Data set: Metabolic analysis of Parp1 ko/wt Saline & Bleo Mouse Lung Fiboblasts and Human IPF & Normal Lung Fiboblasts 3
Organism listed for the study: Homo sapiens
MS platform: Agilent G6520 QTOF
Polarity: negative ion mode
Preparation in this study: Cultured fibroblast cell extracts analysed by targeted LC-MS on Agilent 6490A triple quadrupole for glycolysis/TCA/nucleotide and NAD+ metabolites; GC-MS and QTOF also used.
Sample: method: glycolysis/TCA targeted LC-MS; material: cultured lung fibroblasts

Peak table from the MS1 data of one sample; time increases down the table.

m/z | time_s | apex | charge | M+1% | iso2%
790.553 | 352 | 7.2e2 | - | - | -
138.019 | 353 | 1.0e3 | - | - | -
147.045 | 354 | 2.3e3 | - | - | -
169.121 | 354 | 9.9e2 | - | - | -
377.230 | 354 | 7.1e2 | - | - | -
249.031 | 355 | 1.6e3 | - | - | -
978.976 | 356 | 2.3e3 | - | - | -
153.014 | 356 | 1.7e3 | - | - | -
171.100 | 356 | 1.2e3 | - | - | -
223.027 | 357 | 1.4e3 | - | - | -
364.185 | 357 | 7.6e2 | - | - | -
158.125 | 359 | 1.1e3 | - | - | -
809.276 | 359 | 9.9e2 | - | - | -
717.288 | 359 | 9.1e2 | - | - | -
635.187 | 359 | 6.9e2 | - | - | -
256.094 | 360 | 2.5e3 | - | - | -
283.089 | 360 | 2.0e3 | - | - | -
1063.379 | 360 | 1.5e3 | - | - | -
221.068 | 360 | 1.0e3 | - | - | -
891.290 | 360 | 8.6e2 | - | - | -
1065.378 | 360 | 7.8e2 | - | - | -
398.121 | 360 | 7.3e2 | - | - | -
574.220 | 361 | 1.5e3 | - | - | -
241.072 | 361 | 7.8e2 | - | - | -
304.233 | 361 | 7.5e2 | - | - | -
284.265 | 362 | 2.0e3 | - | - | -
461.187 | 362 | 1.1e3 | - | - | -
183.005 | 362 | 7.6e2 | - | - | -
479.198 | 362 | 7.3e2 | - | - | -
736.269 | 362 | 7.3e2 | - | - | -
319.099 | 363 | 1.4e3 | - | - | -
1007.994 | 363 | 9.6e2 | - | - | -
151.048 | 363 | 7.1e2 | - | - | -
223.023 | 364 | 1.0e3 | - | - | -
634.186 | 365 | 2.7e3 | - | - | -
428.108 | 365 | 2.2e3 | - | - | -
176.044 | 365 | 1.4e3 | - | - | -
138.017 | 365 | 9.3e2 | - | - | -
575.163 | 366 | 2.8e3 | 1 | 26 | 41
153.005 | 366 | 1.1e3 | - | - | -
